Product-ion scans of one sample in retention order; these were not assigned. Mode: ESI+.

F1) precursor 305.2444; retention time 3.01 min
305.2474  100%
285.2792  40%
243.1660  31%
257.0108  29%
271.0654  29%
259.0844  27%
241.0028  26%
303.1218  26%
243.1101  26%
117.8705  24%
256.1570  23%
263.9025  23%
247.0897  23%
242.0754  22%
303.1750  22%
181.0402  22%
240.0096  22%
250.9030  22%
148.9533  21%
149.1306  20%
237.8789  20%
233.0718  20%

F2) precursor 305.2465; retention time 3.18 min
284.0676  100%
197.7946  99%
177.0243  94%
138.9816  93%
190.1905  91%
282.9123  90%
207.0561  87%
187.0274  81%
194.9433  80%
235.0497  79%
184.9361  74%
285.2724  74%
124.9952  73%
302.8842  73%
153.0201  70%
288.9865  69%
285.9783  63%
182.0827  57%
130.9802  53%
150.9579  37%

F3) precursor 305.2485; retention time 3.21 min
285.1716  100%
82.1033  74%
305.2455  74%
285.2791  73%
262.1407  70%
180.8850  65%
245.0523  61%
284.0107  61%
238.0661  57%
95.0927  49%
264.9116  40%
227.0263  32%

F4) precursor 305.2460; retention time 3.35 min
305.2453  100%
285.1917  20%
274.0964  19%
242.1745  18%
147.0128  17%
256.8929  17%
280.0944  17%
265.1414  15%
266.1399  14%
303.1508  14%
177.8828  13%
124.9974  13%
177.9809  13%
266.9713  13%
286.0994  13%
113.9646  13%
303.1057  13%
199.1761  12%
264.2354  12%
283.0461  12%
242.1064  11%
287.0085  11%

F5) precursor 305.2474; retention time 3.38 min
227.0353  100%
305.2495  73%
143.1130  54%
119.0220  52%
85.0396  52%
160.8810  51%
263.1953  50%
190.1274  49%
121.1033  45%
235.8799  45%
111.1204  45%
133.9998  45%
124.9307  44%
155.0046  43%
265.0670  43%
272.0356  43%
128.9688  42%
149.0140  41%
172.8625  41%
159.1375  39%
273.1521  39%
303.1092  39%

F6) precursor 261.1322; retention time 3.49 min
261.1330  100%
197.0549  12%
137.0632  9%
98.8630  8%
225.1452  8%
110.9841  8%
112.8822  7%
181.0616  7%
259.1157  7%
239.0399  7%
175.8091  7%
211.1748  7%
211.2529  7%
244.0662  7%
179.1237  7%
221.9690  7%
224.0184  7%
212.0081  6%
251.1614  6%
135.1211  6%
201.0838  6%
226.0623  6%

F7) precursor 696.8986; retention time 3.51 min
696.8970  100%
339.2211  85%
694.9786  76%
693.4326  55%
133.0827  53%
410.0193  52%
556.9464  50%
618.4319  50%
413.2576  48%
416.2816  48%
694.9418  48%
321.2195  47%
693.8936  46%
481.1928  44%
525.3022  44%
686.3693  42%
632.9800  42%
101.0703  40%
686.9166  40%
689.9121  40%
195.0766  39%
315.7743  39%

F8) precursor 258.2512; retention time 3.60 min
202.9773  100%
163.0249  91%
133.0896  89%
194.9460  89%
238.1090  89%
205.1202  88%
221.1016  86%
187.0546  76%
223.1084  76%
105.0377  72%
102.9143  70%
182.9964  70%
76.9164  69%
207.0275  69%
233.0839  68%
239.1587  66%
227.8902  64%
203.1820  61%
241.1077  61%
166.9336  58%
168.0018  55%
179.9873  53%

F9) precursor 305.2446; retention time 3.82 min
140.1094  100%
288.9661  99%
303.1403  94%
263.0888  88%
175.0030  82%
247.0021  79%
305.2476  79%
263.8992  76%
197.0847  74%
184.9631  73%
245.0491  71%
203.0686  68%
220.0618  67%
197.0093  65%
262.9146  61%
237.8819  59%
268.1620  56%
280.8618  52%
290.0423  52%
197.0288  36%
287.0185  32%

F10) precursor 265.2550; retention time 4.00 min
265.2536  100%
245.0504  33%
247.2417  30%
88.9555  19%
100.9943  19%
227.0981  18%
248.0190  18%
156.8972  17%
139.9893  16%
188.9253  16%
230.9903  16%
79.9673  16%
95.1043  16%
165.1625  16%
247.0896  16%
162.1423  15%
263.1662  15%
179.1796  15%
194.0694  15%
154.0131  14%
243.9729  14%
245.1643  14%

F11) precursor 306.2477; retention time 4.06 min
286.0589  100%
96.0747  93%
258.8635  90%
206.8243  85%
178.1746  84%
284.2921  84%
245.9029  77%
270.9466  77%
245.2795  75%
136.0869  74%
174.9608  72%
265.0248  72%
229.1590  62%
266.2599  62%
213.0170  52%
281.9194  48%

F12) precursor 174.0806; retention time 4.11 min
155.1121  100%
112.9604  93%
158.0278  62%
130.9687  56%
137.1004  50%
154.1045  50%
132.0080  49%
97.0695  47%
158.9618  45%
116.9953  45%
131.0894  45%
109.0999  44%
131.9356  44%
90.9077  43%
148.9872  39%
159.1098  39%
154.1316  37%
172.1336  35%
172.0788  34%
142.9678  33%
151.0555  32%

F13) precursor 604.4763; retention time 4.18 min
604.4717  100%
321.2116  99%
339.2219  79%
322.2182  47%
340.2318  42%
510.5907  36%
583.8359  35%
588.6083  35%
393.2307  31%
461.0326  30%
277.2070  30%
319.0840  28%
587.0892  28%
467.0224  27%
566.0474  27%
586.6797  27%
597.5889  27%
420.2354  26%
501.8553  26%
245.1456  25%
601.4607  25%
322.2468  24%

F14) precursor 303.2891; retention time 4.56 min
285.2815  100%
245.0665  92%
217.0829  87%
286.0992  81%
285.7461  75%
241.1138  73%
142.1508  69%
258.8378  69%
217.1064  67%
263.9023  65%
234.9839  61%
263.0016  61%
285.1714  61%
215.0568  59%
113.0639  58%
240.2375  57%
280.0889  57%
199.1731  55%
211.0678  55%
278.0852  55%
265.0442  47%
290.9100  46%

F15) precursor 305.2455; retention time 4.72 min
305.2460  100%
277.1407  36%
260.8931  30%
249.0286  29%
277.2268  29%
303.1442  29%
270.1099  28%
200.1118  26%
303.2289  25%
219.0920  25%
245.0988  24%
289.1892  24%
179.0119  24%
199.1675  23%
287.0555  22%
280.1022  21%
135.9268  20%
200.0611  20%
289.2298  19%
261.1469  19%
140.9959  19%
257.0904  19%

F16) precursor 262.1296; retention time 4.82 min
247.1739  100%
222.9271  90%
210.0317  84%
122.0616  83%
210.9955  83%
128.9236  82%
245.0521  80%
179.1183  78%
211.1371  78%
194.0527  71%
172.1049  62%
165.1727  59%
219.9938  55%
217.0829  51%
109.0710  50%
194.1858  39%

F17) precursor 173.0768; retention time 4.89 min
173.0803  100%
171.0653  26%
100.9543  18%
155.1110  16%
142.0916  16%
171.1394  16%
150.0184  15%
157.1240  15%
141.9944  15%
148.0225  14%
132.9565  14%
150.9602  14%
130.9778  13%
171.1044  13%
148.9824  13%
130.0167  12%
94.9259  12%
163.8003  11%
143.0534  11%
154.1588  11%
112.9857  10%
132.0041  9%

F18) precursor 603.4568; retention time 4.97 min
339.2229  100%
321.2134  28%
357.2301  27%
601.2947  19%
601.4681  19%
595.1505  19%
587.0265  17%
294.0633  17%
337.2018  17%
460.8233  15%
297.0690  15%
403.8081  15%
319.1870  15%
551.1921  15%
243.7399  14%
562.1073  14%
585.2255  14%
321.1302  14%
322.2108  14%
269.8876  13%
309.1923  13%
179.0411  13%

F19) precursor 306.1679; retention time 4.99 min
172.1179  100%
304.0898  99%
205.0374  87%
224.8705  77%
263.0403  77%
211.0417  76%
266.1008  76%
136.9188  74%
247.1895  74%
295.0225  74%
160.9793  73%
263.1468  73%
187.0000  72%
207.9212  72%
200.1737  71%
245.0738  69%
250.1504  69%
185.1165  68%
175.0292  65%
304.2094  65%
229.9997  58%
145.1161  55%

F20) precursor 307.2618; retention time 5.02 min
305.1579  100%
305.2471  76%
108.9609  15%
219.0537  15%
243.0603  14%
268.0283  14%
157.8178  14%
178.0551  14%
219.1745  14%
288.0741  13%
247.0864  13%
305.6908  13%
171.1408  12%
218.1245  12%
264.2191  12%
245.8966  11%
265.0182  11%
188.0296  11%
262.2312  10%
264.0154  10%
289.1553  10%
293.0716  10%

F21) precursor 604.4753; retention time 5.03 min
339.2217  100%
321.2118  61%
220.1886  20%
604.4703  20%
553.7775  20%
322.0754  19%
357.2379  19%
98.9796  18%
561.0515  18%
203.0543  18%
136.0799  17%
296.0517  17%
587.3253  17%
537.2628  17%
171.1356  16%
265.2502  16%
323.0506  16%
222.0993  15%
319.9977  15%
383.1671  15%
427.2982  15%
567.3113  14%

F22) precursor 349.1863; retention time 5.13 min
349.1853  100%
283.1530  17%
326.2114  16%
339.7155  16%
219.1833  15%
328.9473  15%
181.1632  14%
321.2335  13%
135.8897  13%
128.1479  13%
247.1364  13%
309.1049  13%
239.0889  13%
129.0546  11%
229.0656  11%
347.2688  11%
334.1516  11%
329.0051  10%
264.9211  10%
283.2634  10%
300.1141  9%
327.1173  9%

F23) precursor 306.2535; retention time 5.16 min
263.1209  100%
283.1530  85%
189.0455  84%
273.1684  82%
174.0228  78%
258.0672  78%
101.9520  74%
247.0474  74%
245.0459  73%
269.1464  73%
267.0555  72%
286.0891  72%
161.1005  65%
201.0047  65%
281.1050  65%
251.1360  62%
271.1307  59%
193.0566  58%
235.0923  58%
249.9302  46%
238.2224  45%

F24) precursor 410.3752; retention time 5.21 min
410.3737  100%
339.2242  31%
357.2315  24%
377.3338  21%
338.3382  20%
301.1468  19%
257.1127  18%
393.3530  18%
367.3659  16%
321.2086  16%
343.2257  16%
195.1098  16%
107.9707  16%
339.3198  16%
346.1725  16%
327.2253  15%
328.0029  15%
349.1766  15%
394.3600  15%
107.0859  15%
326.1180  15%
336.1728  13%

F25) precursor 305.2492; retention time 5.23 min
219.1833  100%
247.1708  97%
300.2451  91%
175.2266  89%
162.0916  84%
258.1726  84%
303.1407  81%
287.0757  80%
270.9081  78%
209.1016  71%
257.1892  70%
188.0623  67%
302.9636  67%
175.0660  62%
303.0293  58%
130.9983  57%
209.0268  57%
267.1563  57%
169.0836  54%
285.2890  54%
235.2020  53%
243.0882  52%

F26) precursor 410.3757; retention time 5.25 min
410.3746  100%
339.2227  40%
321.2137  16%
393.3466  15%
376.3238  12%
211.0706  11%
331.1805  11%
282.1966  11%
346.9575  10%
338.3499  10%
225.0913  10%
321.1230  10%
353.1359  9%
363.2722  9%
294.8619  9%
227.2270  9%
338.0606  9%
126.9887  9%
343.2175  9%
110.9987  9%
286.0083  9%
348.9982  9%

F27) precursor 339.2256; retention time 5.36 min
337.0782  100%
339.2251  58%
321.2144  37%
227.1336  24%
337.2319  20%
97.9789  17%
195.1820  16%
322.2003  16%
154.0624  15%
277.1837  15%
112.0216  14%
219.0979  14%
332.9964  14%
249.1384  14%
274.0995  13%
319.1372  13%
131.0051  13%
294.9815  13%
337.1538  13%
323.2472  13%
144.0519  13%
230.0450  13%

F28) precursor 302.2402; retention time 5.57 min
283.1795  100%
262.0597  61%
265.1445  61%
300.2731  61%
249.0662  58%
204.0645  56%
300.2040  55%
187.0245  54%
245.0303  53%
111.0595  52%
156.8697  52%
194.1552  52%
263.8764  51%
241.0736  50%
199.1675  49%
267.1611  49%
236.2495  48%
223.1056  47%
174.9081  46%
197.0454  44%
123.9587  43%
233.0716  42%

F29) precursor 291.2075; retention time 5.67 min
219.1755  100%
220.1777  29%
289.1531  15%
278.0619  12%
88.0648  12%
105.0722  11%
251.1202  11%
133.1056  11%
261.2176  11%
221.1813  11%
274.9827  11%
247.2020  10%
289.2195  10%
224.1284  10%
170.9326  10%
256.0931  10%
149.0333  9%
161.1333  9%
259.0874  9%
159.1800  9%
163.1137  9%
211.0706  9%

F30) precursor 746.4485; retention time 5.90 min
746.4438  100%
227.2006  47%
744.3701  31%
744.9428  30%
743.9502  28%
743.4370  28%
511.1659  24%
660.2597  23%
371.3075  20%
166.0737  20%
718.3528  20%
509.6515  20%
658.3854  19%
697.4761  19%
700.2313  19%
657.3854  19%
323.2865  19%
743.2635  18%
651.6811  18%
227.2282  17%
367.2064  17%
704.4341  17%

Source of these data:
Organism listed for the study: Homo sapiens
Acquired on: maXis
Dataset: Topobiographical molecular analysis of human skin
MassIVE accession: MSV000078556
